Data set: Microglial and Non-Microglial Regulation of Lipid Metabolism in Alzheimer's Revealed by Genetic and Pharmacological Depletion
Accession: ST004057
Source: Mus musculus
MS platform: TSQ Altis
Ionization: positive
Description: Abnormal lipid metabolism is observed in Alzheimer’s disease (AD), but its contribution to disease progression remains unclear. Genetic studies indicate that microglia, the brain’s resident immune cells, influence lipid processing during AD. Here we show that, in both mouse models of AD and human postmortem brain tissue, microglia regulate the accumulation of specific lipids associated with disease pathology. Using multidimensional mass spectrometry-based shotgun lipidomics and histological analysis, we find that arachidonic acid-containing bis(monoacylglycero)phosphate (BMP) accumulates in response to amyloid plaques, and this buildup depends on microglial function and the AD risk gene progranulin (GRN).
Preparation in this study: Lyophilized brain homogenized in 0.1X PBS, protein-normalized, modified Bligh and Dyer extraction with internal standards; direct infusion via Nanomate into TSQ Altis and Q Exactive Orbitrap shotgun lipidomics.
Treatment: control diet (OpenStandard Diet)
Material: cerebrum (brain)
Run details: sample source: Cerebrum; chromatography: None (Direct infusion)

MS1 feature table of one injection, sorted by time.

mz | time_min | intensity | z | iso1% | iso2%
828.6 | 6.25 | 8.1e5 | - | - | -
985.8 | 6.25 | 2.4e5 | - | - | -
949.3 | 6.25 | 2.0e5 | - | - | -
954.2 | 6.25 | 1.9e5 | - | - | -
677.4 | 6.27 | 4.8e5 | - | - | -
685.6 | 6.27 | 2.9e5 | - | - | -
912.0 | 6.27 | 2.5e5 | - | - | -
729.6 | 6.28 | 6.7e5 | - | - | -
674.1 | 6.28 | 4.3e5 | - | - | -
933.8 | 6.28 | 3.5e5 | - | - | -
706.4 | 6.28 | 2.0e5 | - | - | -
883.7 | 6.29 | 7.6e5 | - | - | -
712.6 | 6.29 | 5.4e5 | - | - | -
871.9 | 6.29 | 3.0e5 | - | - | -
713.6 | 6.31 | 5.4e5 | - | - | -
714.6 | 6.31 | 5.1e5 | - | - | -
929.8 | 6.31 | 2.9e5 | - | - | -
942.0 | 6.31 | 2.8e5 | - | - | -
898.1 | 6.31 | 2.4e5 | - | - | -
968.0 | 6.31 | 2.2e5 | - | - | -
939.4 | 6.31 | 2.0e5 | - | - | -
996.5 | 6.31 | 2.0e5 | - | - | -
750.2 | 6.32 | 3.7e5 | - | - | -
935.6 | 6.32 | 2.9e5 | - | - | -
969.6 | 6.32 | 2.4e5 | - | - | -
859.2 | 6.32 | 2.4e5 | 1 | 72 | -
912.6 | 6.32 | 2.4e5 | - | - | -
994.9 | 6.32 | 2.0e5 | - | - | -
828.2 | 6.33 | 2.8e5 | - | - | -
617.9 | 6.33 | 2.1e5 | - | - | -
984.4 | 6.33 | 2.0e5 | - | - | -
903.3 | 6.33 | 1.9e5 | - | - | -
862.7 | 6.35 | 6.5e5 | 1 | 63 | -
678.5 | 6.35 | 3.1e5 | - | - | -
973.8 | 6.35 | 2.3e5 | - | - | -
985.1 | 6.35 | 2.3e5 | - | - | -
729.0 | 6.35 | 2.1e5 | - | - | -
637.0 | 6.35 | 1.9e5 | - | - | -
845.3 | 6.36 | 4.6e5 | - | - | -
957.9 | 6.36 | 3.9e5 | - | - | -
866.1 | 6.36 | 2.5e5 | - | - | -
846.0 | 6.36 | 2.4e5 | - | - | -
944.1 | 6.36 | 2.1e5 | - | - | -
727.9 | 6.36 | 1.9e5 | - | - | -
674.9 | 6.37 | 3.2e5 | - | - | -
852.3 | 6.37 | 2.4e5 | 1 | 65 | -
997.5 | 6.37 | 2.3e5 | - | - | -
873.3 | 6.37 | 2.0e5 | - | - | -
910.9 | 6.39 | 1.9e5 | - | - | -
950.5 | 6.40 | 2.8e5 | - | - | -
703.6 | 6.40 | 2.7e5 | - | - | -
888.7 | 6.43 | 4.9e5 | - | - | -
983.8 | 6.43 | 3.3e5 | - | - | -
982.7 | 6.43 | 3.2e5 | - | - | -
667.7 | 6.43 | 2.6e5 | - | - | -
963.9 | 6.43 | 2.3e5 | - | - | -
995.7 | 6.43 | 2.3e5 | - | - | -
981.8 | 6.44 | 3.6e5 | 1 | 53 | -
722.0 | 6.44 | 3.1e5 | - | - | -
884.1 | 6.44 | 2.8e5 | 1 | 90 | -
878.0 | 6.44 | 2.5e5 | - | - | -
953.9 | 6.44 | 2.2e5 | - | - | -
926.3 | 6.44 | 2.0e5 | 1 | 85 | -
928.5 | 6.44 | 2.0e5 | - | - | -
716.6 | 6.45 | 3.1e5 | - | - | -
990.6 | 6.45 | 2.3e5 | - | - | -
893.4 | 6.45 | 2.3e5 | - | - | -
968.4 | 6.45 | 2.2e5 | - | - | -
866.8 | 6.47 | 6.0e5 | - | - | -
728.5 | 6.47 | 4.7e5 | - | - | -
733.7 | 6.47 | 4.1e5 | - | - | -
700.0 | 6.47 | 3.4e5 | - | - | -
643.3 | 6.47 | 2.9e5 | - | - | -
672.7 | 6.47 | 2.8e5 | - | - | -
654.6 | 6.47 | 2.7e5 | - | - | -
883.4 | 6.47 | 2.2e5 | - | - | -
907.0 | 6.47 | 2.0e5 | - | - | -
664.6 | 6.47 | 1.8e5 | - | - | -
699.5 | 6.48 | 5.8e5 | - | - | -
876.6 | 6.48 | 5.2e5 | - | - | -
606.5 | 6.48 | 4.2e5 | - | - | -
994.0 | 6.48 | 2.1e5 | - | - | -
973.1 | 6.48 | 2.1e5 | - | - | -
862.1 | 6.48 | 1.9e5 | - | - | -
909.3 | 6.48 | 1.9e5 | - | - | -
912.0 | 6.49 | 2.9e5 | - | - | -
709.2 | 6.49 | 2.5e5 | - | - | -
970.6 | 6.49 | 2.2e5 | - | - | -
649.0 | 6.49 | 2.0e5 | - | - | -
662.2 | 6.49 | 1.9e5 | - | - | -
656.0 | 6.49 | 1.8e5 | - | - | -
987.7 | 6.51 | 3.4e5 | - | - | -
827.1 | 6.51 | 2.4e5 | - | - | -
616.7 | 6.51 | 2.2e5 | - | - | -
882.3 | 6.51 | 2.1e5 | - | - | -
968.9 | 6.52 | 3.9e5 | - | - | -
854.9 | 6.52 | 2.2e5 | - | - | -
955.1 | 6.53 | 3.6e5 | - | - | -
980.6 | 6.53 | 1.8e5 | - | - | -
823.2 | 6.55 | 2.6e5 | - | - | -
